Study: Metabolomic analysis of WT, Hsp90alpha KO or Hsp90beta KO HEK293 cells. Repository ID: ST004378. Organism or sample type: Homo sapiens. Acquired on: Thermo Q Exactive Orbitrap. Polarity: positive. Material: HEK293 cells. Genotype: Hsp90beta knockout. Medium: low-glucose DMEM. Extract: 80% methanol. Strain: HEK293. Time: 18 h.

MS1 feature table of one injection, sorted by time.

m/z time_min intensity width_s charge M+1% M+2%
186.038 7.20 4.7e4 13 - - -
285.128 7.20 4.1e4 18 - - -
333.133 7.20 3.5e4 14 - - -
94.045 7.20 3.0e4 15 - - -
258.068 7.20 2.5e4 10 - - -
133.099 7.22 1.8e5 9 - - -
205.056 7.22 1.1e5 13 - - -
389.149 7.22 4.7e4 10 - - -
221.033 7.22 4.2e4 13 - - -
374.109 7.22 3.0e4 8 - - -
246.082 7.22 3.0e4 9 - - -
429.205 7.22 2.6e4 6 - - -
321.096 7.22 2.4e4 9 - - -
277.100 7.24 2.1e5 48 1 13 14
138.055 7.24 1.3e5 25 - - -
160.108 7.24 1.1e5 14 - - -
262.059 7.24 9.1e4 13 - - -
190.014 7.24 4.0e4 13 - - -
164.070 7.24 2.5e4 10 - - -
132.098 7.26 9.5e4 10 - - -
164.056 7.26 5.2e4 14 - - -
288.032 7.26 3.7e4 11 - - -
227.037 7.26 3.2e4 11 - - -
170.081 7.26 2.4e4 48 - - -
211.996 7.28 1.2e5 14 - - -
318.077 7.28 6.0e4 14 - - -
334.054 7.28 5.6e4 15 - - -
146.081 7.31 8.1e4 23 - - -
168.063 7.31 3.6e4 9 - - -
292.044 7.31 2.8e4 8 - - -
164.930 7.31 2.5e4 21 - - -
138.086 7.31 2.4e4 21 - - -
128.954 7.33 1.6e5 17 - - -
236.050 7.33 4.5e4 11 - - -
175.108 7.33 4.2e4 18 - - -
204.087 7.33 2.8e4 33 - - -
206.027 7.35 1.3e5 43 - - -
247.004 7.35 6.8e4 17 - - -
223.008 7.37 2.5e4 15 - - -
374.138 7.37 2.5e4 9 - - -
396.120 7.37 2.4e4 5 - - -
102.131 7.37 2.4e4 14 - - -
208.025 7.37 2.3e4 11 - - -
156.065 7.39 4.9e4 15 - - -
174.076 7.39 4.9e4 15 - - -
309.069 7.39 3.2e4 27 - - -
282.164 7.39 2.6e4 19 - - -
196.058 7.41 4.5e4 15 - - -
325.047 7.41 3.1e4 15 - - -
170.117 7.43 1.1e5 17 - - -
287.087 7.43 7.4e4 15 - - -
214.064 7.43 4.1e4 14 - - -
360.126 7.43 3.3e4 18 - - -
222.112 7.43 3.0e4 13 - - -
366.073 7.43 2.8e4 16 - - -
447.133 7.43 2.6e4 11 - - -
469.115 7.43 2.6e4 6 - - -
284.070 7.43 2.5e4 20 - - -
80.049 7.45 3.1e5 20 - - -
159.092 7.45 2.3e5 16 - - -
300.174 7.45 1.2e5 19 - - -
150.051 7.45 1.1e5 5 - - -
303.065 7.45 9.9e4 19 - - -
294.154 7.45 6.7e4 20 - - -
130.065 7.45 4.0e4 15 - - -
242.007 7.45 2.5e4 6 - - -
118.065 7.45 2.3e4 15 - - -
414.076 7.48 9.3e4 14 1 20 -
170.060 7.48 7.9e4 14 - - -
194.085 7.48 6.6e4 47 - - -
398.099 7.48 6.5e4 14 - - -
376.117 7.48 5.9e4 13 - - -
224.088 7.48 4.8e4 73 - - -
420.093 7.48 4.6e4 13 - - -
150.048 7.48 4.5e4 13 - - -
547.150 7.48 4.0e4 10 - - -
206.094 7.48 3.8e4 15 - - -
194.102 7.48 3.6e4 13 - - -
245.017 7.48 3.4e4 14 - - -
244.092 7.48 3.0e4 15 - - -
328.114 7.48 3.0e4 16 - - -
585.109 7.48 2.6e4 9 - - -
143.073 7.48 2.3e4 16 - - -
290.134 7.48 2.3e4 6 - - -
146.060 7.50 1.6e5 16 1 14 -
392.094 7.50 1.6e5 11 1 19 -
244.079 7.50 1.2e5 18 - - -
227.079 7.50 9.9e4 10 - - -
297.105 7.50 7.6e4 11 - - -
132.081 7.50 6.3e4 16 - - -
486.107 7.50 5.9e4 11 1 28 -
243.053 7.50 5.4e4 10 - - -
266.074 7.50 5.0e4 11 - - -
233.049 7.50 4.4e4 19 - - -
140.969 7.50 4.0e4 11 - - -
254.080 7.50 3.5e4 16 - - -
563.128 7.50 3.1e4 10 - - -
536.165 7.50 3.0e4 31 - - -
255.032 7.50 2.8e4 27 - - -
361.033 7.50 2.7e4 8 - - -
230.045 7.50 2.6e4 8 - - -
160.076 7.50 2.5e4 14 - - -
151.058 7.52 2.3e5 14 - - -
337.056 7.52 2.2e5 13 - - -
248.026 7.52 9.6e4 18 - - -
151.055 7.52 9.4e4 13 - - -
213.123 7.52 9.4e4 90 - - -
273.075 7.52 9.2e4 15 - - -
582.272 7.52 8.9e4 18 1 24 -
144.081 7.52 8.8e4 15 - - -
275.123 7.52 7.3e4 13 - - -
146.019 7.52 6.4e4 39 - - -
525.168 7.52 6.1e4 10 1 33 -
365.055 7.52 4.6e4 13 - - -
208.064 7.52 3.9e4 14 - - -
134.031 7.52 3.5e4 13 - - -
314.009 7.52 3.3e4 19 - - -
441.040 7.52 3.3e4 14 - - -
186.185 7.52 3.3e4 51 - - -
235.080 7.52 3.2e4 13 - - -
256.028 7.52 3.1e4 25 - - -
322.156 7.52 3.0e4 19 - - -
74.023 7.52 2.9e4 11 - - -
339.052 7.52 2.6e4 9 - - -
292.027 7.52 2.5e4 13 - - -
84.057 7.52 2.3e4 23 - - -
359.038 7.54 2.2e5 13 - - -
270.058 7.54 2.1e5 16 1 12 -
343.060 7.54 1.6e5 13 1 22 21
470.129 7.54 9.6e4 9 1 39 25
378.082 7.54 8.4e4 11 - - -
250.051 7.54 7.2e4 14 - - -
154.071 7.54 5.7e4 14 - - -
541.146 7.54 5.6e4 10 - - -
492.111 7.54 5.3e4 9 1 39 -
148.043 7.54 4.7e4 11 - - -
508.089 7.54 4.2e4 9 - - -
530.071 7.54 4.1e4 10 - - -
229.031 7.54 3.6e4 18 - - -
251.980 7.54 3.5e4 19 - - -
132.098 7.54 3.5e4 10 - - -
234.014 7.54 3.2e4 23 - - -
183.024 7.54 2.4e4 69 - - -
397.077 7.54 2.4e4 9 - - -
199.180 7.54 2.4e4 54 - - -
267.058 7.56 2.9e5 9 1 9 -
289.052 7.56 1.8e5 19 1 12 -
321.078 7.56 1.7e5 11 1 16 20
204.134 7.56 8.6e4 14 - - -
600.283 7.56 5.0e4 18 - - -
514.093 7.56 4.9e4 10 - - -
425.063 7.56 3.1e4 16 - - -
133.037 7.56 3.0e4 13 - - -
254.030 7.58 2.1e5 23 - - -
311.034 7.58 1.5e5 20 1 12 -
221.092 7.58 7.2e4 13 - - -
295.057 7.58 5.7e4 18 - - -
150.068 7.58 5.6e4 16 - - -
174.038 7.58 4.2e4 13 - - -
269.024 7.58 3.1e4 15 - - -
183.974 7.58 2.5e4 47 - - -
175.086 7.58 2.3e4 14 - - -
234.046 7.60 6.7e4 19 - - -
227.069 7.60 4.5e4 46 - - -
203.081 7.60 2.4e4 9 - - -
199.169 7.60 2.3e4 47 - - -
199.001 7.62 1.2e5 237 - - -
336.033 7.62 5.7e4 22 - - -
371.055 7.62 3.2e4 10 - - -
276.025 7.62 3.2e4 23 - - -
239.019 7.62 3.1e4 38 - - -
355.078 7.62 3.0e4 9 - - -
323.040 7.62 2.8e4 43 - - -
432.074 7.62 2.5e4 9 - - -
206.040 7.64 1.7e5 12 - - -
188.054 7.64 1.5e5 14 - - -
199.039 7.64 6.9e4 59 - - -
203.102 7.64 6.5e4 14 - - -
270.008 7.64 6.1e4 20 - - -
352.011 7.64 5.1e4 20 - - -
289.040 7.64 3.4e4 13 - - -
167.055 7.64 3.0e4 46 - - -
106.046 7.64 2.3e4 58 - - -
140.002 7.67 2.8e5 148 - - -
206.112 7.67 4.9e4 13 - - -
266.048 7.67 2.5e4 10 - - -
339.017 7.67 2.5e4 13 - - -
113.107 7.67 2.4e4 59 - - -
327.067 7.69 5.0e4 15 - - -
343.045 7.69 3.0e4 15 - - -
384.071 7.69 2.7e4 13 - - -
126.091 7.71 2.7e4 64 - - -
148.060 7.71 2.4e4 54 - - -
166.072 7.73 2.3e5 19 1 8 -
238.987 7.73 3.1e4 18 - - -
86.024 7.73 2.8e4 53 - - -
262.981 7.75 6.8e4 22 - - -
160.133 7.75 5.2e4 14 - - -
105.074 7.75 3.0e4 59 - - -
281.029 7.75 2.5e4 41 - - -
